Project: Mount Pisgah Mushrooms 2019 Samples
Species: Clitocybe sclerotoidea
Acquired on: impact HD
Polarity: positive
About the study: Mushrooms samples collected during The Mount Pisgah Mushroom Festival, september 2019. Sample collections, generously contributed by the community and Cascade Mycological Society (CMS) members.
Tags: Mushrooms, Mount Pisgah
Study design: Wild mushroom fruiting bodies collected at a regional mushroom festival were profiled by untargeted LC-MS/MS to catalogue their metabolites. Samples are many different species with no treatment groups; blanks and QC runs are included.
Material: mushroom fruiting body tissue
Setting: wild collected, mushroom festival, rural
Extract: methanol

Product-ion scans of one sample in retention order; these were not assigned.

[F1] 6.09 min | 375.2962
M/Z       Abundance
===================
375.2952  1.00
250.1560  0.70
249.1480  0.68
235.1322  0.42
251.1624  0.32
157.0780  0.28
223.1300  0.24
209.1128  0.22
195.0966  0.19
197.1121  0.15
236.1369  0.14
234.1232  0.11
222.1215  0.10
211.1300  0.10

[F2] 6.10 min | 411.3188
M/Z       Abundance
===================
411.3178  1.00
173.0749  0.51
391.2917  0.50
215.1244  0.41
409.2985  0.40
157.0778  0.36
287.1877  0.35
159.0935  0.35
267.1600  0.32
95.0553   0.32
211.1301  0.30
171.0946  0.29
107.0571  0.29
393.3073  0.28

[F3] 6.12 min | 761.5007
M/Z       Abundance
===================
491.3695  1.00
545.4180  0.49
613.4832  0.37
492.3730  0.35
546.4223  0.19
614.4864  0.15
531.4021  0.10
277.2022  0.10
337.2632  0.10
184.0528  0.09
263.2224  0.08
109.0721  0.07
155.0827  0.07
493.3769  0.06

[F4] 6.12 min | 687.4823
M/Z       Abundance
===================
687.4827  1.00
685.4657  0.14
335.2085  0.09
391.2391  0.05
684.4553  0.03
184.0522  0.02
336.2112  0.02
577.3716  0.02
559.3610  0.02
319.2151  0.01
375.2415  0.01
392.2421  0.01
505.3871  0.01
349.1864  0.01

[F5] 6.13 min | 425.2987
M/Z       Abundance
===================
409.3015  1.00
425.2992  0.98
207.0844  0.72
165.0677  0.70
189.0707  0.66
147.0932  0.63
119.0585  0.59
83.0529   0.55
145.0769  0.51
69.0352   0.51
95.0547   0.49
161.0734  0.45
149.1070  0.44
209.1129  0.42

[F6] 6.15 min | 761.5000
M/Z       Abundance
===================
491.3690  1.00
545.4182  0.75
613.4830  0.48
492.3723  0.31
546.4205  0.29
614.4860  0.21
531.4005  0.18
277.2020  0.13
337.2630  0.13
263.2221  0.11
184.0523  0.09
229.1260  0.08
154.9868  0.07
547.4241  0.07

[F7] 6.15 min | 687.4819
M/Z       Abundance
===================
687.4824  1.00
685.4651  0.15
335.2087  0.12
391.2378  0.06
184.0528  0.02
336.2124  0.02
684.4537  0.02
586.4179  0.02
375.2435  0.01
249.1316  0.01
250.1351  0.01
392.2437  0.01
559.3587  0.01
611.4368  0.01

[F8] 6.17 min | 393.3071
M/Z       Abundance
===================
249.1485  1.00
375.2951  0.94
267.1594  0.92
227.1254  0.88
209.1136  0.81
223.1305  0.75
241.1423  0.68
221.1146  0.57
197.1124  0.44
239.1269  0.43
250.1534  0.41
195.0972  0.40
211.1292  0.40
251.1625  0.38

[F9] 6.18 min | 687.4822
M/Z       Abundance
===================
687.4820  1.00
685.4663  0.23
335.2090  0.10
391.2372  0.06
336.2137  0.02
392.2412  0.01
375.2433  0.01
317.1983  0.01
184.0524  0.01

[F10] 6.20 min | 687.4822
M/Z       Abundance
===================
687.4818  1.00
685.4662  0.25
335.2090  0.11
391.2375  0.06
336.2129  0.02
375.2435  0.02
392.2411  0.02
317.1985  0.01
184.0523  0.01
684.4520  0.01
373.2260  0.01
573.3763  0.01

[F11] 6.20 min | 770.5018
M/Z       Abundance
===================
629.4775  1.00
293.1985  0.46
630.4817  0.45
184.0524  0.41
631.4874  0.12
294.2021  0.10
275.1866  0.09
770.5014  0.08
337.2625  0.07
367.2385  0.05
611.4670  0.04
669.4705  0.04
99.0498   0.04
768.5218  0.04

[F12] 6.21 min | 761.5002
M/Z       Abundance
===================
491.3692  1.00
492.3727  0.32
613.4828  0.30
184.0526  0.18
545.4176  0.18
614.4859  0.12
277.2021  0.10
759.5021  0.09
263.2220  0.07
155.0835  0.06
109.0722  0.06
546.4213  0.06
337.2645  0.06
493.3755  0.06

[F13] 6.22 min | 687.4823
M/Z       Abundance
===================
687.4819  1.00
685.4666  0.26
335.2087  0.08
391.2377  0.05
336.2115  0.02
547.3578  0.02
317.1974  0.01
392.2412  0.01
375.2437  0.01

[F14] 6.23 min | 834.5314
M/Z       Abundance
===================
651.4610  1.00
775.4562  0.52
834.5305  0.48
652.4644  0.41
776.4598  0.23
653.4708  0.14
184.0527  0.10
777.4657  0.09
146.9574  0.08
86.0650   0.05

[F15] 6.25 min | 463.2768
M/Z       Abundance
===================
463.2767  1.00
355.2146  0.35
356.2181  0.08

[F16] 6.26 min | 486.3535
M/Z       Abundance
===================
315.2202  1.00
149.1081  0.37
316.2234  0.20
191.0863  0.19
219.1925  0.16
245.1375  0.12
109.0361  0.11
163.1253  0.07
107.0565  0.06
231.1206  0.06
147.0927  0.06
173.0742  0.05
135.0912  0.05
121.0736  0.05

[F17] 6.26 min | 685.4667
M/Z       Abundance
===================
685.4661  1.00
249.1323  0.41
585.4133  0.30
137.0342  0.15
586.4176  0.13
267.1441  0.09
589.4820  0.08
250.1351  0.07
335.2088  0.07
391.2356  0.05
313.2620  0.05
221.1352  0.05
317.1972  0.04
203.1237  0.04

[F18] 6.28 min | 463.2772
M/Z       Abundance
===================
463.2767  1.00
355.2150  0.36
356.2192  0.08

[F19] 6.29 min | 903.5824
M/Z       Abundance
===================
463.2786  1.00
184.0527  0.73
901.5869  0.38
903.5945  0.28
464.2791  0.26
411.3170  0.25
451.3136  0.17
900.5905  0.15
495.3065  0.13
479.3294  0.12
493.3343  0.12
497.3169  0.11
465.2885  0.10
495.3417  0.09

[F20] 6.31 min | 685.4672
M/Z       Abundance
===================
685.4667  1.00
683.4520  0.08
317.1981  0.05
335.2079  0.05
337.2639  0.05
391.2375  0.04
373.2259  0.04
333.1933  0.04
353.2203  0.03
589.4837  0.02
184.0526  0.02
229.1268  0.02
277.2030  0.02
351.2437  0.02

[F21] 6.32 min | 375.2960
M/Z       Abundance
===================
375.2957  1.00
249.1475  0.59
157.0778  0.52
250.1546  0.46
235.1313  0.31
195.0965  0.27
315.2196  0.25
209.1139  0.23
197.1125  0.22
223.1305  0.22
183.0956  0.19
207.0992  0.16
236.1378  0.16
221.1133  0.16

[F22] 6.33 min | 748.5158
M/Z       Abundance
===================
605.4781  1.00
589.4827  0.86
467.3685  0.71
293.1981  0.51
507.4000  0.51
313.2616  0.44
607.4913  0.44
606.4803  0.39
590.4842  0.38
731.5064  0.36
184.0522  0.35
713.4954  0.33
277.2028  0.30
468.3716  0.22

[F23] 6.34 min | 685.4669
M/Z       Abundance
===================
685.4665  1.00
683.4496  0.21
337.2626  0.14
317.1975  0.06
491.3700  0.06
335.2088  0.06
229.1259  0.06
373.2252  0.05
531.4030  0.05
338.2659  0.05
589.4816  0.05
277.2022  0.05
249.1326  0.04
351.2414  0.04

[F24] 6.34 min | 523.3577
M/Z       Abundance
===================
523.3563  1.00
184.0516  0.27
109.0725  0.09
337.2633  0.08
521.3759  0.07
520.3416  0.06
104.0781  0.06
521.3463  0.06
107.0569  0.06
277.2021  0.05
339.2816  0.05
481.3583  0.05
81.0386   0.05
86.0642   0.05

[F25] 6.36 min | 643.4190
M/Z       Abundance
===================
643.4193  1.00
307.1392  0.24
363.1691  0.06
308.1433  0.04
337.2622  0.03
641.4146  0.03
172.1113  0.02
184.0536  0.01
132.0749  0.01
364.1713  0.01
338.2660  0.01
640.4275  0.01
505.3851  0.01

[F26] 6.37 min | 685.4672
M/Z       Abundance
===================
685.4656  1.00
683.4512  0.71
337.2630  0.12
589.4825  0.11
317.1978  0.09
373.2255  0.08
335.2089  0.07
333.1950  0.07
389.2215  0.06
491.3679  0.06
277.2021  0.06
351.2441  0.06
229.1257  0.05
249.1325  0.05

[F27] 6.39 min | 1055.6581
M/Z       Abundance
===================
1055.6582 1.00
487.2474  0.09
143.0814  0.09
629.3502  0.07
289.1510  0.07
613.3561  0.06
733.4886  0.06
609.3969  0.05
643.4171  0.04
125.0690  0.03
449.2832  0.03
755.4595  0.03
1053.6545 0.03
345.1421  0.03

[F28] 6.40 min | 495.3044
M/Z       Abundance
===================
495.3038  1.00
355.2146  0.52
356.2183  0.12

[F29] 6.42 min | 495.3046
M/Z       Abundance
===================
495.3036  1.00
355.2144  0.62
356.2172  0.17

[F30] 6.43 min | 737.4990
M/Z       Abundance
===================
467.3683  1.00
521.4170  0.35
468.3708  0.32
589.4824  0.32
597.4863  0.25
590.4847  0.14
522.4202  0.13
684.4304  0.11
277.2017  0.11
313.2613  0.10
598.4906  0.09
507.4002  0.08
154.9868  0.08
239.2202  0.08

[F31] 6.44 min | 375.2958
M/Z       Abundance
===================
375.2957  1.00
249.1479  0.67
250.1552  0.56
235.1308  0.42
251.1615  0.34
209.1134  0.30
223.1297  0.26
157.0782  0.24
195.0964  0.17
234.1236  0.15
221.1145  0.14
236.1364  0.12
211.1296  0.11
197.1130  0.11

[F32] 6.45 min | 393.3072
M/Z       Abundance
===================
375.2954  1.00
249.1477  0.74
250.1550  0.61
235.1309  0.41
251.1616  0.33
157.0778  0.31
376.2986  0.27
223.1296  0.24
209.1130  0.24
195.0963  0.23
234.1236  0.15
236.1373  0.15
197.1121  0.14
221.1140  0.14

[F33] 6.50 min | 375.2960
M/Z       Abundance
===================
375.2957  1.00
157.0777  0.84
249.1477  0.46
159.0936  0.43
250.1545  0.31
235.1313  0.17
251.1618  0.13
225.1462  0.11
197.1128  0.10
158.0815  0.09
149.1090  0.08
171.0939  0.08
223.1299  0.08
209.1130  0.08

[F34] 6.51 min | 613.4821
M/Z       Abundance
===================
613.4811  1.00
521.4327  0.13
335.2093  0.12
161.1097  0.12
277.2028  0.10
175.1257  0.10
595.4670  0.09
517.3827  0.09
319.2131  0.08
95.0557   0.07
522.4333  0.07
187.1263  0.07
119.0573  0.07
109.0721  0.07

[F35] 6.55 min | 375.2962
M/Z       Abundance
===================
375.2960  1.00
157.0779  0.59
249.1483  0.47
250.1547  0.39
159.0935  0.30
235.1315  0.18
251.1614  0.15
225.1458  0.12
183.0959  0.10
223.1300  0.09
209.1134  0.09
197.1123  0.09
149.1086  0.08
211.1289  0.08

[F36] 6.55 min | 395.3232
M/Z       Abundance
===================
375.2954  1.00
249.1477  0.53
250.1548  0.40
376.2993  0.29
211.1291  0.24
251.1620  0.24
157.0775  0.18
235.1312  0.18
225.1465  0.18
197.1122  0.15
223.1301  0.15
209.1138  0.15
183.0961  0.13
199.1279  0.12

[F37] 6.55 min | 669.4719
M/Z       Abundance
===================
669.4716  1.00
666.5005  0.38
317.1977  0.12
667.5010  0.12
373.2263  0.05
337.2639  0.05
132.0762  0.05
177.0344  0.03
318.2021  0.03
665.5014  0.02
259.1892  0.02
86.0653   0.02
319.2135  0.02
354.2223  0.02

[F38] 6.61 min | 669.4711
M/Z       Abundance
===================
669.4705  1.00
667.4555  0.88
317.1973  0.24
373.2256  0.18
318.1998  0.05

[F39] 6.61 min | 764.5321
M/Z       Abundance
===================
764.5327  1.00
761.5504  0.67
743.5428  0.49
404.2474  0.48
405.2490  0.47
744.5339  0.43
184.0527  0.38
713.4948  0.30
731.5034  0.25
479.2842  0.22
762.5552  0.22
496.2995  0.18
480.2759  0.18
339.2780  0.16

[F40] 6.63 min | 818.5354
M/Z       Abundance
===================
635.4649  1.00
759.4604  0.55
636.4685  0.43
818.5345  0.34
184.0523  0.32
760.4643  0.26
637.4744  0.15
761.4691  0.10
146.9573  0.05
86.0647   0.05

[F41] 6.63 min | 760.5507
M/Z       Abundance
===================
573.4867  1.00
404.2473  0.40
574.4901  0.38
760.5516  0.37
742.5396  0.25
743.5307  0.25
496.2983  0.20
405.2431  0.16
184.0522  0.14
479.2727  0.12
478.2865  0.11
317.2356  0.11
386.2361  0.10
744.5316  0.10

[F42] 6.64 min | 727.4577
M/Z       Abundance
===================
293.1981  1.00
573.4863  0.99
629.4784  0.90
630.4808  0.41
294.2014  0.18
275.1865  0.14
337.2621  0.14
367.2393  0.11
631.4856  0.10
317.2339  0.09
491.3694  0.07
95.0553   0.07
574.4897  0.07
589.4828  0.07

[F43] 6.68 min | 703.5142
M/Z       Abundance
===================
703.5134  1.00
367.2366  0.10
423.2650  0.06
701.4897  0.04
510.4836  0.02
368.2381  0.02
497.3791  0.02
589.4802  0.02
337.2643  0.02
313.2611  0.01
424.2710  0.01
277.2016  0.01
184.0524  0.01
700.4876  0.01

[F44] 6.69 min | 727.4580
M/Z       Abundance
===================
573.4868  1.00
293.1990  0.87
629.4775  0.83
589.4818  0.61
337.2625  0.47
630.4794  0.40
277.2026  0.28
536.5023  0.21
585.4120  0.20
727.4565  0.18
249.1326  0.18
275.1856  0.17
611.4661  0.16
294.2026  0.15

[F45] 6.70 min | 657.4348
M/Z       Abundance
===================
657.4345  1.00
321.1559  0.42
322.1591  0.07
377.1852  0.06
337.2632  0.03

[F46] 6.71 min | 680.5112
M/Z       Abundance
===================
337.2633  1.00
249.1321  0.99
585.4127  0.80
586.4164  0.36
323.1735  0.29
338.2662  0.22
267.1443  0.20
279.1463  0.20
137.0338  0.19
250.1359  0.14
680.5122  0.12
221.1356  0.12
587.4221  0.10
677.4554  0.07

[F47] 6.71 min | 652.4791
M/Z       Abundance
===================
249.1325  1.00
585.4135  0.69
337.2627  0.59
321.1559  0.41
137.0343  0.34
586.4172  0.29
267.1440  0.20
250.1356  0.17
323.1742  0.16
338.2656  0.14
221.1352  0.12
203.1235  0.09
377.1854  0.09
231.1199  0.06

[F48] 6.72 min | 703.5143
M/Z       Abundance
===================
703.5132  1.00
367.2368  0.08
467.3664  0.08
701.4948  0.08
423.2653  0.04
589.4812  0.04
276.2552  0.04
313.2619  0.04
477.3933  0.03
277.2020  0.03
590.4871  0.03
337.2607  0.02
184.0534  0.02
547.3569  0.02

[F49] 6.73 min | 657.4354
M/Z       Abundance
===================
657.4349  1.00
321.1559  0.15
377.1850  0.04
322.1584  0.02
337.2645  0.01
249.1306  0.01
313.2639  0.01

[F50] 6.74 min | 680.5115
M/Z       Abundance
===================
337.2647  1.00
677.4871  0.79
249.1319  0.53
678.4883  0.50
293.1986  0.39
338.2648  0.27
291.1824  0.25
585.4198  0.25
586.4233  0.25
184.0547  0.21
267.1448  0.21
109.0732  0.20
536.4990  0.20
567.4396  0.20

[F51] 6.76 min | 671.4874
M/Z       Abundance
===================
671.4863  1.00
669.4709  0.28
335.2093  0.13
391.2379  0.05
571.4712  0.04
317.1992  0.03
336.2108  0.03
668.4590  0.03
375.2422  0.02
277.2037  0.02
319.2136  0.02
373.2263  0.02
337.2646  0.01
290.1429  0.01

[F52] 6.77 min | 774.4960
M/Z       Abundance
===================
589.4808  1.00
184.0518  0.46
590.4845  0.42
277.2017  0.35
573.4848  0.16
179.1226  0.15
591.4873  0.12
351.2433  0.10
295.2143  0.09
313.2628  0.08
771.5255  0.08
278.2037  0.08
637.4809  0.08
574.4856  0.07

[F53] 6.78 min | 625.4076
M/Z       Abundance
===================
625.4067  1.00
289.1280  0.53
622.0276  0.34
290.1313  0.09
345.1567  0.08
623.0320  0.08
540.0043  0.04
337.2624  0.03

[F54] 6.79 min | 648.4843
M/Z       Abundance
===================
645.4695  1.00
337.2635  0.96
249.1331  0.73
646.4729  0.49
585.4128  0.48
648.4890  0.45
586.4158  0.25
137.0340  0.24
323.1725  0.23
338.2660  0.20
335.2095  0.17
277.2018  0.16
250.1385  0.16
132.0756  0.13

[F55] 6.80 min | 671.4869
M/Z       Abundance
===================
669.4697  1.00
671.4856  0.77
571.4709  0.28
668.4600  0.16
572.4737  0.10
338.3320  0.10
335.2087  0.10
317.1981  0.08
373.2261  0.06
319.2138  0.05
391.2373  0.05
135.0923  0.04
261.2042  0.04

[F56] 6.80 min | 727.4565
M/Z       Abundance
===================
629.4748  1.00
589.4821  0.57
727.4543  0.49
630.4781  0.43
277.2027  0.25
337.2634  0.25
615.4225  0.21
590.4849  0.20
105.0400  0.20
611.4625  0.18
122.0700  0.18
393.2169  0.15
631.4865  0.12
531.3623  0.11

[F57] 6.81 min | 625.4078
M/Z       Abundance
===================
622.0284  1.00
625.4078  0.57
623.0304  0.22
540.0025  0.12
289.1288  0.09
477.9839  0.05

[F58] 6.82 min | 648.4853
M/Z       Abundance
===================
645.4698  1.00
646.4753  0.52
648.4938  0.27
337.2632  0.13
335.2104  0.12
391.2347  0.09
277.2008  0.08
249.1300  0.07
333.1927  0.07
151.0876  0.05
149.1078  0.05
365.2238  0.05
291.1826  0.05
335.2442  0.05

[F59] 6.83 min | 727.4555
M/Z       Abundance
===================
589.4819  1.00
629.4752  0.56
277.2025  0.45
727.4564  0.29
590.4848  0.27
630.4795  0.24
611.4660  0.13
151.0878  0.12
351.2436  0.10
313.2633  0.07
109.0726  0.06
631.4871  0.06
337.2645  0.06
612.4714  0.06

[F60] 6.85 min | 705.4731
M/Z       Abundance
===================
467.3680  1.00
507.4007  0.84
293.1982  0.34
703.5132  0.33
468.3722  0.31
508.4049  0.28
605.4778  0.20
313.2621  0.18
589.4830  0.14
277.2018  0.13
239.2202  0.12
607.4916  0.12
109.0724  0.11
154.9868  0.11

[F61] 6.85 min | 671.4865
M/Z       Abundance
===================
671.4865  1.00
335.2081  0.15
669.4706  0.13
561.3726  0.06
391.2382  0.05
336.2129  0.04
571.4719  0.03
337.2614  0.03
668.4595  0.02
559.3958  0.02
572.4704  0.02
562.3817  0.02
313.2627  0.01
338.2671  0.01

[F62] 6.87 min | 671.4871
M/Z       Abundance
===================
671.4865  1.00
335.2084  0.15
669.4702  0.09
391.2373  0.05
313.2629  0.03
561.3736  0.03
507.4021  0.03
336.2108  0.02
337.2633  0.02
571.4693  0.02
467.3689  0.02
668.4593  0.02
559.3937  0.01
392.2387  0.01

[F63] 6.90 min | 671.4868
M/Z       Abundance
===================
671.4863  1.00
335.2086  0.12
507.4010  0.11
313.2624  0.09
669.4700  0.08
467.3670  0.06
391.2371  0.05
229.1259  0.04
227.1103  0.03
508.4042  0.03
336.2108  0.03
337.2634  0.03
319.2169  0.02
543.3636  0.02

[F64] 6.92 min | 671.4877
M/Z       Abundance
===================
671.4869  1.00
335.2090  0.14
391.2381  0.05
669.4725  0.05
337.2632  0.03
507.3995  0.03
336.2139  0.03
313.2620  0.02
467.3677  0.02
319.2162  0.01
229.1251  0.01
531.3641  0.01
392.2420  0.01
333.1924  0.01

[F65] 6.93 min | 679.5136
M/Z       Abundance
===================
679.5136  1.00
677.4971  0.09
367.2386  0.08
423.2672  0.06
676.5120  0.05
676.4394  0.04
368.2386  0.03
337.2617  0.02
523.3600  0.02
322.2261  0.02
313.2626  0.02
339.2819  0.02
507.3632  0.02
293.1999  0.01

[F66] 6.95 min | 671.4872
M/Z       Abundance
===================
671.4866  1.00
335.2094  0.13
669.4717  0.09
391.2368  0.05
337.2631  0.03
336.2123  0.03
313.2619  0.02
467.3676  0.02
531.3652  0.02
392.2413  0.01
319.2133  0.01
333.1919  0.01
229.1260  0.01
668.4578  0.01

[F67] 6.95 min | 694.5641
M/Z       Abundance
===================
597.4869  1.00
598.4908  0.38
337.2635  0.11
599.4954  0.11
523.4478  0.11
541.4576  0.10
261.2053  0.07
691.5132  0.06
262.2385  0.05
531.4026  0.05
263.2228  0.05
243.1949  0.04
524.4521  0.04

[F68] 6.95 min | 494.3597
M/Z       Abundance
===================
494.3588  1.00
424.2765  0.12
476.3479  0.07
216.0835  0.07
370.2288  0.06
260.1131  0.05
425.2823  0.04
477.3523  0.03
369.2209  0.03
410.2626  0.03
274.1298  0.03
368.2128  0.02
246.0971  0.02
109.0718  0.01

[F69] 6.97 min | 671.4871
M/Z       Abundance
===================
671.4864  1.00
669.4710  0.65
335.2079  0.12
333.1930  0.11
391.2379  0.07
337.2638  0.06
319.2153  0.06
336.2119  0.03
393.2551  0.03
389.2223  0.03

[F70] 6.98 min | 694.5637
M/Z       Abundance
===================
597.4868  1.00
598.4890  0.41
337.2635  0.19
262.2376  0.16
599.4960  0.13
541.4567  0.13
523.4464  0.12
691.5114  0.09
261.2051  0.07
293.1972  0.07
317.2360  0.06
692.5139  0.05
307.2510  0.05
263.2234  0.05

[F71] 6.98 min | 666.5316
M/Z       Abundance
===================
293.1981  1.00
337.2629  0.73
333.1930  0.62
629.4786  0.29
389.2230  0.25
367.2386  0.23
294.2019  0.20
338.2667  0.17
275.1862  0.13
630.4818  0.13
663.4800  0.12
491.3683  0.12
334.1971  0.10
109.0724  0.09

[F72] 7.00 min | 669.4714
M/Z       Abundance
===================
669.4712  1.00
333.1931  0.12
389.2219  0.06
337.2634  0.03
334.1975  0.03
335.2067  0.01
390.2247  0.01
338.2659  0.01
294.2017  0.01
293.1959  0.01
319.2148  0.01
391.2330  0.01
667.4594  0.01
295.2062  0.01

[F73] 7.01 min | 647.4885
M/Z       Abundance
===================
293.1984  1.00
629.4767  0.46
337.2635  0.42
647.4852  0.40
645.4722  0.29
630.4805  0.20
367.2375  0.18
294.2025  0.17
303.2558  0.13
338.2660  0.11
275.1853  0.10
109.0726  0.09
644.4583  0.09
125.0703  0.07

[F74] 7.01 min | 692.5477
M/Z       Abundance
===================
597.4856  1.00
337.2625  0.41
689.4963  0.28
598.4906  0.26
293.1980  0.16
690.5051  0.15
541.4607  0.14
599.4955  0.10
523.4501  0.10
657.5040  0.10
261.2061  0.09
629.4772  0.09
95.0550   0.07
161.1086  0.06

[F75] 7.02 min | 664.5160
M/Z       Abundance
===================
293.1982  1.00
337.2627  0.50
661.4159  0.32
333.1928  0.24
367.2379  0.24
629.4784  0.23
662.4174  0.18
294.2024  0.16
338.2672  0.14
389.2223  0.12
630.4807  0.11
275.1873  0.09
589.3578  0.05
368.2439  0.05

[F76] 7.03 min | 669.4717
M/Z       Abundance
===================
669.4713  1.00
333.1931  0.16
389.2224  0.06
337.2626  0.03
334.1965  0.03
335.2071  0.01
390.2247  0.01
338.2666  0.01
293.1984  0.01
319.2127  0.01
655.4910  0.01
227.1088  0.01
294.2008  0.01
301.2032  0.01

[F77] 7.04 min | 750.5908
M/Z       Abundance
===================
655.4935  1.00
656.4980  0.46
301.2042  0.22
657.4994  0.11
337.2626  0.09
302.2067  0.05

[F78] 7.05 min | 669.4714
M/Z       Abundance
===================
669.4711  1.00
333.1929  0.16
389.2205  0.07
337.2638  0.04
334.1967  0.04
319.2154  0.04
335.2067  0.03
655.4918  0.03
390.2245  0.02
338.2637  0.02
301.2063  0.02
277.2020  0.01
391.2355  0.01
293.1974  0.01

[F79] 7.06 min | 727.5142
M/Z       Abundance
===================
276.2545  1.00
727.5142  0.89
530.4898  0.33
548.5011  0.22
272.2444  0.19
277.2567  0.19
259.2265  0.17
368.3070  0.17
710.5573  0.12
531.4942  0.11
294.2662  0.11
532.5028  0.09
709.5038  0.08
549.5041  0.07

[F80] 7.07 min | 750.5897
M/Z       Abundance
===================
655.4935  1.00
656.4975  0.48
301.2029  0.25
337.2641  0.12
657.4996  0.11
319.2155  0.07
235.1524  0.05
303.2207  0.04
302.2082  0.04

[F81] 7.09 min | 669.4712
M/Z       Abundance
===================
669.4705  1.00
333.1929  0.12
389.2220  0.05
334.1956  0.02
337.2632  0.02
390.2250  0.02
651.4600  0.01
319.2151  0.01
335.2061  0.01
313.2620  0.01
338.2662  0.01
277.2021  0.01
391.2360  0.01

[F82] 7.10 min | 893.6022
M/Z       Abundance
===================
893.6016  1.00
890.6482  0.68
184.0533  0.55
891.6280  0.31
467.2981  0.19
750.5493  0.17
889.6364  0.17
449.2758  0.15
609.3915  0.13
873.6167  0.13
390.2643  0.12
751.4946  0.12
634.3787  0.12
591.3826  0.12

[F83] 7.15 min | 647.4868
M/Z       Abundance
===================
647.4863  1.00
335.2089  0.08
645.4682  0.05
391.2365  0.05
628.4939  0.02
313.2641  0.01
644.4629  0.01
337.2625  0.01
336.2138  0.01
507.3626  0.01
392.2416  0.01
629.4874  0.01
533.3807  0.01
519.3588  0.01

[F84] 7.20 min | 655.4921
M/Z       Abundance
===================
655.4910  1.00
653.4750  0.06
319.2123  0.05
337.2648  0.02
375.2411  0.02
320.2181  0.01
303.2206  0.01
301.2005  0.01
317.1972  0.01
652.5012  0.01
313.2595  0.01
335.2506  0.01
123.0879  0.01
135.0914  0.01

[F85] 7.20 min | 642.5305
M/Z       Abundance
===================
313.2618  1.00
293.1975  0.44
507.4007  0.41
335.2082  0.34
467.3691  0.28
391.2364  0.20
508.4057  0.19
314.2658  0.18
640.4476  0.18
333.1932  0.17
277.2019  0.17
351.2408  0.12
269.1615  0.12
640.9468  0.11

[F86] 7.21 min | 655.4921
M/Z       Abundance
===================
655.4915  1.00
653.4750  0.05
319.2136  0.05
375.2422  0.03
337.2624  0.02
303.2198  0.02
301.2010  0.01
338.2666  0.01
320.2156  0.01
317.1975  0.01
313.2618  0.01
335.2468  0.01
376.2428  0.01
336.2523  0.01

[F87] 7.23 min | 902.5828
M/Z       Abundance
===================
599.5030  1.00
600.5061  0.46
601.5093  0.11
220.0188  0.06
263.2216  0.06
304.0656  0.06
188.0719  0.05

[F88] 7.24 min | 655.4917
M/Z       Abundance
===================
655.4911  1.00
653.4749  0.13
319.2126  0.07
337.2632  0.05
303.2193  0.04
375.2410  0.04
301.2014  0.02
317.1983  0.02
338.2672  0.01
320.2162  0.01
376.2454  0.01
179.1219  0.01
304.2227  0.01
335.2477  0.01

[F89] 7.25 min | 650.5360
M/Z       Abundance
===================
337.2624  1.00
335.2470  0.63
647.4824  0.44
261.2063  0.32
317.1969  0.30
277.2011  0.23
338.2669  0.21
615.4967  0.18
648.4905  0.18
613.4843  0.16
319.2127  0.14
336.2519  0.14
243.1936  0.13
597.4857  0.13

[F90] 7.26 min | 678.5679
M/Z       Abundance
===================
337.2642  1.00
277.2013  0.60
613.4837  0.57
335.2473  0.57
365.2221  0.57
675.5051  0.50
675.4340  0.44
351.2443  0.37
676.5031  0.36
293.1976  0.29
261.2067  0.28
614.4843  0.28
338.2670  0.28
676.4389  0.26

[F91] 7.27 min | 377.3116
M/Z       Abundance
===================
252.1703  1.00
251.1633  0.82
157.0776  0.59
183.0953  0.58
69.0357   0.58
237.1464  0.53
253.1781  0.53
211.1288  0.48
377.3118  0.43
197.1129  0.31
225.1462  0.30
199.1282  0.28
81.0381   0.27
143.0614  0.26
